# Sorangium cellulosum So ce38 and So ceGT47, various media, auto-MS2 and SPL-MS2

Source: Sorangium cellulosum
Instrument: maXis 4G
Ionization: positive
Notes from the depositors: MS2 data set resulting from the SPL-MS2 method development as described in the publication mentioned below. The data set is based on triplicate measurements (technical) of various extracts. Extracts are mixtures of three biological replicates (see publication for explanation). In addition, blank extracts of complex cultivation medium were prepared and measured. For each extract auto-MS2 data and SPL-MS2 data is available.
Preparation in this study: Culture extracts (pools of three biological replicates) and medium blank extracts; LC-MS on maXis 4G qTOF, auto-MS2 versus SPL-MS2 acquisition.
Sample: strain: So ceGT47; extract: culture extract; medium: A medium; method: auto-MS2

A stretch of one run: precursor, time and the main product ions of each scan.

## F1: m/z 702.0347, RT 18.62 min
255.268;7
287.274;6
304.299;36
305.303;8
306.274;8
334.309;19
335.313;9
542.527;53
543.532;20
558.522;6
559.507;39
560.538;100
561.525;61
562.525;24
563.498;6
579.477;10
641.510;6
683.549;5

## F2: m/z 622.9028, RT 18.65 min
241.251;17
253.254;7
255.268;93
256.271;26
269.284;85
270.286;26
271.262;47
272.266;12
285.278;18
365.244;19
369.240;29
370.242;10
383.254;17
481.497;18
482.499;9
579.473;100
580.475;33
581.479;11

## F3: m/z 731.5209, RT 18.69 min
287.273;9
304.299;43
305.304;15
364.320;32
365.323;8
570.523;7
570.559;11
572.538;48
573.543;16
574.544;7
588.531;14
588.567;18
589.538;10
589.572;15
590.548;100
591.551;40
592.554;9
622.514;9

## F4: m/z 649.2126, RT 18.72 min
211.240;6
268.263;7
269.282;27
279.268;13
280.269;7
285.281;7
353.271;6
365.244;6
383.253;13
507.515;5
509.491;100
510.496;35
511.497;6
605.487;36
606.492;17
622.514;15
623.516;5
647.476;8

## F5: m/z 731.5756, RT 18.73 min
287.272;12
304.299;42
305.300;10
362.339;6
364.320;26
365.323;10
570.525;6
570.559;7
571.561;7
572.538;56
573.541;19
588.533;15
588.570;20
589.572;9
590.549;100
591.552;34
592.557;8
713.554;7

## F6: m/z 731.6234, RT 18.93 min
287.273;8
304.299;41
305.302;13
362.340;5
364.319;34
570.524;6
570.559;12
571.560;6
572.537;49
573.542;18
588.534;11
588.568;25
589.542;10
589.569;11
590.548;100
591.551;35
592.556;10
622.519;6

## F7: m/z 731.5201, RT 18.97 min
287.272;10
304.300;43
305.301;9
362.340;10
364.319;36
554.526;8
570.526;8
570.557;11
571.562;8
572.538;54
573.541;23
588.532;12
588.569;28
589.570;14
590.548;100
591.552;39
592.555;11
713.557;8

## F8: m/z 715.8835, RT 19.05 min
294.279;5
304.300;46
305.303;9
348.325;29
349.327;11
554.526;6
556.543;71
557.545;22
558.547;5
572.539;10
573.539;8
574.555;100
575.503;6
575.557;44
576.558;13
654.519;7
697.565;8
698.568;5

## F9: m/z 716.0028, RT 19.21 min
287.273;5
304.299;32
305.302;7
348.325;25
349.328;8
556.543;60
557.547;23
574.554;100
575.557;37
576.561;8
654.521;4
697.562;6

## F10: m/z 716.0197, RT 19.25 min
287.272;4
294.277;4
304.299;35
305.304;12
348.325;27
349.328;5
556.543;60
557.546;26
558.549;6
574.554;100
575.557;42
576.561;9
655.523;4
697.561;6

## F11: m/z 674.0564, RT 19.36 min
333.205;32
335.223;44
383.252;100
531.466;37
533.490;37
535.503;65
671.486;54
672.482;57

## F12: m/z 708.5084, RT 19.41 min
439.202;8
495.264;38
496.266;13
497.270;6
516.471;5
551.327;100
552.330;40
553.332;9
574.556;12
607.389;91
608.388;41
609.394;9
622.509;7
636.527;15
637.534;7
663.450;98
664.456;52
665.457;17

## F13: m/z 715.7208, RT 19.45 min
262.253;31
263.256;7
304.299;33
305.301;8
339.288;6
348.325;22
349.328;6
516.474;12
534.485;10
556.542;48
557.546;20
558.549;6
574.553;100
575.501;7
575.557;48
576.561;7
636.530;6
697.560;5

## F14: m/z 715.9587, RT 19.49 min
262.253;8
304.299;38
305.302;10
339.288;6
348.326;22
349.327;8
556.544;50
557.546;23
558.550;6
574.554;100
575.500;10
575.557;34
576.560;8
636.528;10
697.562;7

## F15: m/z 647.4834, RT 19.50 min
243.212;4
261.220;6
275.198;4
323.295;6
335.215;4
335.260;6
337.271;8
395.251;4
505.458;17
506.460;8
509.489;15
574.555;6
597.485;6
605.487;6
606.494;4
615.502;6
645.469;10
647.483;100

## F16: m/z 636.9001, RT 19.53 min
180.041;5
211.243;7
241.251;8
245.224;5
269.284;100
270.287;26
285.278;27
286.281;11
337.274;19
338.276;9
365.244;10
383.255;28
384.259;6
495.510;11
496.514;5
593.488;54
594.490;17
595.495;6

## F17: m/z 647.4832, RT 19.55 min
243.213;7
261.222;13
268.263;7
293.211;6
323.294;21
324.296;9
335.218;12
335.258;10
337.272;10
505.459;33
506.461;13
509.492;20
597.484;9
605.485;10
615.494;8
644.513;6
645.469;44
647.482;100

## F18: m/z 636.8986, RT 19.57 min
180.042;8
211.241;4
241.251;7
269.283;100
270.287;19
285.278;30
286.283;7
293.209;5
313.272;5
337.274;8
338.279;7
365.244;9
383.253;18
384.258;12
495.510;9
593.489;63
594.491;23
595.494;8

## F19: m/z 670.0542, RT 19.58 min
229.144;21
239.236;21
259.205;21
293.211;44
294.215;21
313.273;28
339.288;100
340.292;59
351.250;21
385.295;49
493.386;64
494.393;21
533.419;98
534.420;31
593.484;58
627.459;22
632.492;23
653.441;33

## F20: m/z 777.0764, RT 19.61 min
223.064;23
266.999;16
281.051;45
282.051;10
341.017;32
342.019;10
343.015;9
355.069;100
356.069;50
357.065;21
371.100;40
372.101;19
373.098;11
429.087;23
430.088;10
445.118;15
446.119;11
636.528;12

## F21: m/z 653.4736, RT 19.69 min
317.206;5
335.258;6
337.273;4
338.274;3
341.304;4
353.266;8
373.233;5
509.492;9
510.496;4
615.470;6
619.521;3
636.532;16
637.536;6
653.474;100

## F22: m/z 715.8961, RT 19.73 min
287.273;5
294.280;4
304.299;39
305.302;12
348.324;24
349.329;9
556.543;63
557.547;25
558.551;8
574.554;100
575.502;8
575.558;45
576.561;7
636.531;8
637.532;5
654.518;5
697.562;8

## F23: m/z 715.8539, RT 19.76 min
287.273;7
304.300;41
305.302;8
348.325;35
349.326;6
556.543;56
557.545;20
558.550;5
574.554;100
575.557;41
576.563;9
577.558;5
636.531;9
637.534;8
697.561;8

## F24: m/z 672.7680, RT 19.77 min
278.248;8
279.270;5
306.281;4
531.476;100
532.478;51
533.484;13
534.490;5
574.548;5

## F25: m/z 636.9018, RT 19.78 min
180.043;4
211.242;8
241.251;6
269.284;100
270.287;22
271.290;5
285.278;31
286.281;5
365.244;9
383.255;20
384.256;7
495.510;13
593.489;56
594.493;27
595.488;5

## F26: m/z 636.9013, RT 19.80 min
173.021;6
211.243;7
227.236;5
241.252;10
269.284;100
270.286;27
285.278;36
286.282;9
365.243;8
366.250;5
383.254;21
384.256;7
495.511;18
496.520;6
593.488;70
594.490;32

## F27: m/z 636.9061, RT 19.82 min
180.043;5
211.243;8
241.253;11
267.266;6
269.284;100
270.287;32
285.278;31
286.283;11
365.244;15
383.255;30
495.512;11
496.515;7
593.489;81
594.491;23
595.492;6

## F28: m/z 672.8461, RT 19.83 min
227.128;7
269.284;4
278.249;8
279.270;6
306.277;5
351.251;5
439.382;4
531.475;100
532.478;49
533.482;7

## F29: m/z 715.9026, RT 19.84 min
304.299;41
305.303;6
348.326;28
349.328;8
531.477;5
556.544;48
557.548;20
558.548;4
574.553;100
575.558;31
576.564;7
654.518;5
655.525;5
697.565;7

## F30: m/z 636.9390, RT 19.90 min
227.238;5
241.252;5
269.284;100
270.286;29
285.279;33
286.282;9
365.245;7
383.254;33
384.255;4
493.457;10
494.464;5
495.510;13
496.515;4
593.489;58
594.492;25
595.496;4

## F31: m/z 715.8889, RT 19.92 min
270.279;5
287.273;6
304.300;40
305.303;8
348.325;26
349.330;6
531.476;4
556.543;62
557.546;28
558.551;8
572.499;6
574.554;100
575.557;36
576.561;14
654.520;4
697.563;7

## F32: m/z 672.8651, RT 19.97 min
245.227;5
306.278;7
337.274;6
355.284;5
395.254;5
531.475;100
532.478;37
533.484;11
534.485;4
574.553;8
617.516;4

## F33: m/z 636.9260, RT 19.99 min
211.242;9
241.253;9
269.284;100
270.287;24
285.278;30
286.283;5
365.245;7
383.256;21
384.258;4
493.460;9
494.464;8
495.513;8
496.512;6
593.489;66
594.493;24
595.496;10

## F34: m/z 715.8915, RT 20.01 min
287.273;6
294.277;4
304.299;42
305.304;8
348.324;28
349.328;5
556.543;49
557.546;27
558.548;5
572.502;4
574.554;100
575.557;43
576.562;9
577.551;4
593.486;4
654.520;5
655.520;5
697.566;5

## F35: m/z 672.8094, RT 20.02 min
261.256;6
278.248;6
306.277;5
337.273;9
355.283;7
356.285;7
531.475;100
532.477;32
534.489;5
557.544;6
574.555;13
575.558;5

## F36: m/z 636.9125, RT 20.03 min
180.041;6
211.242;5
241.251;9
267.267;4
269.283;100
270.287;23
271.287;6
285.278;27
286.280;10
365.244;16
383.255;28
493.458;13
494.463;6
495.513;6
593.488;52
594.491;35
595.497;5

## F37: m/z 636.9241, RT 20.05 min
180.043;5
211.242;8
241.253;7
267.270;5
269.283;100
270.286;26
285.278;31
286.282;7
365.247;8
383.254;20
493.459;8
494.464;6
495.511;10
496.515;5
593.489;66
594.491;25
595.489;4

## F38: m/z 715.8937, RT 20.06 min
270.278;5
304.299;44
305.303;11
348.324;27
349.329;9
556.543;58
557.547;22
558.548;6
572.498;5
574.554;100
575.557;48
576.559;15
577.561;5
655.525;4
697.560;8

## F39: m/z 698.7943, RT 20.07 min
163.146;5
261.221;5
279.267;5
304.262;6
395.254;9
538.498;7
539.499;6
556.505;9
556.543;5
557.491;100
558.493;36
559.502;18
560.541;6
561.524;4
574.552;11

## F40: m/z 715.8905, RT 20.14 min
287.271;6
304.299;44
305.304;11
348.324;27
349.328;9
556.541;65
557.548;25
558.552;6
572.540;5
574.553;100
575.557;47
576.563;9
654.521;7
697.563;8
698.570;5

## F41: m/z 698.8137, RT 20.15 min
267.270;7
279.267;7
302.284;5
305.263;5
413.323;11
414.324;5
542.523;5
547.397;6
556.504;16
556.539;6
557.491;100
558.495;31
559.502;15
560.512;8
560.539;5
574.555;8

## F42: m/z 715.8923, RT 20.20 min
287.274;12
294.276;5
302.284;4
304.300;56
305.303;10
348.325;23
349.329;8
556.544;69
557.545;31
558.548;4
572.539;4
574.554;100
575.558;51
576.562;13
637.532;7
654.520;9
697.558;7
698.562;5

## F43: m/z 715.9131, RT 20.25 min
270.279;5
287.273;7
304.300;42
305.304;10
348.325;33
349.328;12
556.542;59
557.547;18
558.551;8
572.503;6
572.533;5
573.498;5
574.554;100
575.556;42
576.528;6
576.560;12
654.517;7
697.564;6

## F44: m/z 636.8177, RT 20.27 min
180.043;6
211.242;8
241.252;8
269.283;100
270.287;23
271.286;6
285.279;24
286.284;11
365.247;11
383.253;22
493.458;9
495.512;9
593.488;74
594.490;28
595.499;10
600.150;6
615.501;6
634.500;9

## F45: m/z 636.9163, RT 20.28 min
180.045;7
211.243;10
241.253;6
269.284;100
270.287;29
285.279;32
365.243;11
383.255;26
384.259;10
493.460;12
494.459;5
495.514;11
496.515;9
593.487;60
594.492;22
595.490;6
631.465;7
633.503;6

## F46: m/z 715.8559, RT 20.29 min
287.272;5
294.277;5
304.299;37
305.303;9
348.325;26
349.328;9
556.544;60
557.547;19
558.550;7
574.553;100
575.557;32
576.558;10
654.518;5
697.562;8

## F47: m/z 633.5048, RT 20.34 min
211.243;10
269.284;100
270.287;10
277.217;13
278.219;10
285.279;25
337.273;8
339.290;10
351.252;11
365.247;14
383.256;18
493.461;16
495.514;9
593.488;62
615.495;20
630.479;13
631.486;18
633.504;9

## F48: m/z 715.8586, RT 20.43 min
270.281;5
288.277;5
304.300;51
305.302;10
348.326;26
349.330;7
554.528;4
556.544;56
557.547;29
558.549;8
573.504;6
574.554;100
575.557;44
576.559;10
577.560;5
636.531;11
654.516;7
697.566;5

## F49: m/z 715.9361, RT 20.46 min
287.274;9
304.300;38
305.300;14
348.325;29
349.329;9
556.544;60
557.546;25
558.551;6
572.501;8
573.501;6
574.554;100
575.558;40
576.559;9
636.531;9
637.532;6
654.520;6
655.527;7
697.559;7

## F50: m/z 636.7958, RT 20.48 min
180.043;5
211.242;10
227.237;7
241.253;7
269.284;100
270.287;25
285.278;30
286.282;11
365.246;7
383.256;19
493.461;9
494.466;6
495.509;6
593.488;56
594.490;26
595.498;5

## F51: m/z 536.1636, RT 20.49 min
221.085;10
222.084;4
281.051;100
282.051;23
283.048;14
299.061;19
300.061;8
326.965;23
327.966;7
341.016;13
342.017;8
344.976;7
415.036;33
416.035;9
417.033;9
504.106;6
533.452;40
534.455;22

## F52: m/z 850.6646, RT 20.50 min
223.064;18
266.999;12
281.051;37
297.082;16
299.061;13
341.017;34
342.017;12
355.069;100
356.069;42
357.068;21
359.027;17
371.101;53
372.102;22
373.098;13
429.087;33
430.088;13
445.119;17
446.120;12
